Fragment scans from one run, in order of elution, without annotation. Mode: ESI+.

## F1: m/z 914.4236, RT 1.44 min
230.1140:100 285.1559:19 297.1556:35 301.1513:58 325.1516:49 343.1623:28 396.1889:37 497.1987:24 515.2112:28 568.2363:35 569.2562:17 586.2446:39 586.2911:27 596.2673:19 640.2953:20 657.3209:27 667.3072:46 685.3166:42

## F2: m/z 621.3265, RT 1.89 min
116.0709:4 126.0552:6 129.1025:3 195.1132:10 213.1238:54 310.1767:36 311.1801:3 407.2298:100 408.2331:15

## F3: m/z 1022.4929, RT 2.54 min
213.1241:2 230.1135:2 283.1409:3 378.2150:2 397.1848:3 415.1972:2 440.2244:3 512.2103:17 592.2394:2 795.3297:2 879.4335:4 907.4253:2 908.4312:2 925.4350:9 926.4399:2 959.8243:2 1005.4612:2 1022.4920:100

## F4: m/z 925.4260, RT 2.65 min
155.0817:5 186.0874:4 197.1290:4 225.1239:6 240.0984:12 257.1613:5 258.1090:12 288.1195:33 298.1040:13 315.1308:11 354.1661:9 371.1930:5 464.2143:5 482.2258:19 521.2363:5 522.2196:5 539.2470:100 540.2499:12

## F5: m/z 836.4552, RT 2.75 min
129.1025:47 226.1194:3 228.1712:19 229.1553:8 301.1514:5 378.1309:6 436.2566:4 511.2889:5 529.2991:12 533.2716:10 551.2838:36 552.2868:5 590.2946:7 608.3054:17 705.3618:3 818.4412:15 819.4440:4 836.4532:100

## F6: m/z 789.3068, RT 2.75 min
175.0869:6 213.1237:8 218.0930:4 219.0769:5 229.1190:4 279.1346:6 291.1345:19 335.1244:39 336.1279:3 352.1511:34 378.1304:100 379.1338:11 395.1572:11 398.1679:11 511.2521:8

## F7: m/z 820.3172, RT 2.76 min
104.0531:68 120.0810:9 129.1024:4 133.0320:19 150.0587:100 166.0867:22 216.0695:21 231.1132:18 259.1082:4 261.0909:24 277.1189:28 297.1273:48 378.1296:6 408.1597:92 409.1383:7 409.1673:9 426.1703:35 427.1730:5

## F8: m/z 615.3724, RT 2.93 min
143.1182:36 171.1131:68 197.1288:7 199.1808:8 203.1394:12 215.1395:10 227.1758:12 229.1187:5 243.1345:11 300.1559:100 301.1593:8 338.2081:7 342.2029:5 356.2185:5 368.2187:8 385.2452:15 413.2402:34 427.2560:5

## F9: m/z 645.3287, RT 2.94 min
104.0530:25 129.1025:10 171.1132:6 183.1497:7 199.1079:6 209.0924:7 211.1444:9 217.1374:58 229.1552:8 245.1319:10 288.1924:7 340.1332:100 341.1358:7 343.1983:9 358.1439:11 425.2225:30 453.2188:6 510.2374:7

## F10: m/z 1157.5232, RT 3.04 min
256.1447:13 283.1407:12 284.1246:6 284.1400:27 341.1615:14 396.2249:15 398.1678:29 428.1939:12 483.2570:7 494.2252:7 497.2155:6 511.2520:31 515.2260:6 629.2687:8 630.2527:19 647.2795:100 648.2819:13 760.3637:9

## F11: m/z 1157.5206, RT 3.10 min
256.1446:15 283.1406:15 284.1243:9 284.1396:29 341.1620:20 381.1399:7 396.2254:17 398.1685:26 410.1811:7 428.1929:15 483.2572:9 511.2514:40 550.2243:8 629.2692:9 630.2531:23 647.2800:100 648.2827:16 760.3631:7

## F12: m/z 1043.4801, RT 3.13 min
256.1448:19 283.1406:16 284.1242:11 284.1395:51 341.1616:15 381.1413:8 396.2250:19 398.1678:50 428.1936:17 436.1834:8 466.2300:8 483.2571:10 494.2249:11 511.2520:48 515.2258:11 533.2363:100 534.2394:12 646.3204:9

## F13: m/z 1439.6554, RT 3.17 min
121.9781:2 209.2296:2 256.1452:2 283.1405:3 284.1410:3 440.2264:4 446.9588:2 477.7173:2 512.2104:16 533.2350:10 592.2406:3 775.6864:2 928.4561:4 1249.4131:2 1334.6265:2 1421.6448:4 1439.6566:100

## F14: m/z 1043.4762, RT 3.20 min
230.1140:7 245.1136:10 256.1446:23 283.1404:12 284.1243:13 284.1398:47 341.1606:15 381.1393:8 396.2248:15 398.1688:36 428.1932:10 483.2568:10 494.2263:8 511.2516:46 533.1970:7 533.2363:100 534.2393:9 681.3253:9

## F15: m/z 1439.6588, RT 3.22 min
185.8688:5 186.8064:6 193.8893:8 225.0635:6 250.7454:5 264.1427:6 338.8448:6 365.1348:6 398.9597:6 433.2728:5 512.2105:17 533.2389:8 632.9209:7 998.4653:7 1412.1393:7 1439.6570:100

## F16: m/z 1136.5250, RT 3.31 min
155.0817:12 201.1238:8 284.1244:65 312.1560:8 369.2140:27 397.2088:69 429.2348:11 468.2820:14 478.2670:8 496.2776:41 593.2951:7 610.3217:14 625.3197:13 709.3891:12 807.4281:10 825.4366:100 826.4392:19 923.4150:22

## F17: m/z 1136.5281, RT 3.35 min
155.0815:14 201.1236:9 284.1245:66 312.1557:11 369.2133:24 397.2088:77 429.2348:9 468.2812:12 478.2669:11 496.2773:45 542.3187:8 593.2944:8 610.3211:14 625.3217:21 709.3891:10 825.4362:100 826.4391:23 923.4141:21

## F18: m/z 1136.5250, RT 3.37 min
120.0809:16 166.0865:23 201.1235:10 284.1245:65 312.1543:9 369.2141:26 397.2089:64 442.1965:13 468.2834:17 496.2777:37 542.3194:11 582.3258:9 610.3196:10 625.3208:15 709.3875:12 825.4361:100 826.4390:13 923.4158:22

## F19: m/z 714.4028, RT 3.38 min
120.0809:7 129.1023:3 166.0865:8 171.1129:14 199.1080:38 201.1236:9 229.1187:19 229.1552:4 238.1190:6 242.1137:5 256.1295:6 276.1557:14 286.1402:9 355.1983:13 373.2088:100 374.2118:11 424.1873:5 486.2916:5

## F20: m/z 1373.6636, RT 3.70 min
167.0820:11 184.1083:5 195.0767:7 212.1033:41 229.1552:100 343.1981:6 440.2514:39 470.2029:5 516.2084:9 534.2201:33 553.3347:6 605.2561:8 647.3054:7 730.3400:6 863.3785:5 898.3931:5 916.4072:9 934.4161:11

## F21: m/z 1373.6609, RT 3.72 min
120.0810:5 167.0819:9 184.1085:5 212.1034:40 229.1552:100 314.1510:5 343.1981:5 401.1823:6 419.1935:6 440.2513:45 516.2082:10 534.2206:32 553.3359:7 605.2573:6 647.3046:7 821.3339:7 916.4061:9 934.4170:12

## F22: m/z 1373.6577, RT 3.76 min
123.0341:6 212.1034:44 229.1550:100 419.1918:7 440.2510:35 463.7968:6 498.2008:6 516.2099:8 534.2222:33 553.3345:8 601.2591:7 605.2598:6 647.3026:9 730.3431:10 916.4062:9 934.4129:12 934.4998:6 1320.1099:7

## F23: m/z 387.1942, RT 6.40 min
105.0701:4 119.0493:9 175.0157:13 231.0784:6 275.0683:10 331.1310:100 332.1344:10 387.1940:6

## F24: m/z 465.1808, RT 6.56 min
113.0600:5 117.0101:6 123.0807:5 175.0159:5 181.0264:4 275.0685:4 321.0291:9 331.1311:100 332.1343:11 369.1832:9 377.0922:50 378.0953:5 387.1937:34 388.1960:5 409.1183:10 433.1548:75 434.1583:10 465.1811:10

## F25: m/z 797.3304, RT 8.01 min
145.0974:3 367.2972:4 385.0363:73 386.0394:6 387.0521:4 413.0312:18 431.0418:100 432.0446:13 537.4885:15 797.3308:19

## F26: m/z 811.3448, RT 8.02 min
145.0973:3 399.0520:67 400.0552:7 401.0676:5 427.0470:13 445.0575:100 446.0603:12 551.5042:3 811.3461:20

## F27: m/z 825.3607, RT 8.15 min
123.0419:4 385.0360:4 413.0677:73 414.0710:9 415.0830:4 432.0440:4 441.0626:16 459.0732:100 460.0754:11 565.5205:7 825.3612:25

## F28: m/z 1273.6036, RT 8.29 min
525.1810:31 581.2441:100 582.2474:9 637.3066:30 638.3101:3

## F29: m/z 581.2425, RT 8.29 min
111.0807:3 123.0419:7 123.0806:5 147.1170:5 239.0470:4 337.0240:25 393.0872:26 469.1186:32 470.1226:4 525.1810:100 526.1849:17 581.2440:62

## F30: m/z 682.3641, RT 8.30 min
123.0418:5 123.0806:3 496.2703:5 525.1814:22 527.1871:4 528.1895:6 552.3317:4 581.2441:100 582.2476:21 583.2485:8 584.2526:15 585.2560:6 637.3068:43 638.3083:8 640.3168:5

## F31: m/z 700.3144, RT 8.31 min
659.2886:100 660.2917:22 700.3152:16

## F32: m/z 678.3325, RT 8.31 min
393.0867:5 469.1183:4 525.1810:38 526.1843:6 581.2438:100 582.2472:19 637.3065:18 638.3099:4

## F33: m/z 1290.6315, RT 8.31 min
123.0806:6 273.3395:5 315.2294:6 525.1815:12 569.7800:5 581.2439:95 582.2469:10 609.4954:5 637.3068:100 638.3086:11 1027.5579:4 1260.2297:5 1266.7151:5

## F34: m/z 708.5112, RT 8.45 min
109.1014:5 123.0806:4 123.1169:4 163.0757:9 439.2025:7 495.2667:68 496.2699:9 551.3293:100 552.3328:19 552.5076:20 553.5132:9 567.4988:16 568.5023:4 607.3923:58 608.3956:15 663.4545:14

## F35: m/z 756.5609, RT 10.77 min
120.9663:54 164.0086:100 226.9520:19 345.2769:6 415.2212:4 427.2819:5 592.5389:5 593.5516:45 594.5547:12 601.4767:5 614.5209:11 615.4948:10 615.5328:53 616.5396:12 699.4567:7 699.5153:13 713.4631:18 714.4681:5

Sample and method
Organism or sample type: Streptomyces sp.
MS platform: Q Exactive
Extract: methanol
Medium: ISP-2 agar
Material: culture extract
Method: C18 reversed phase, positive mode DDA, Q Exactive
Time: 14 days
Data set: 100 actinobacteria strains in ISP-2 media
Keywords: Streptomyces, Natural Products, Actinobacteria
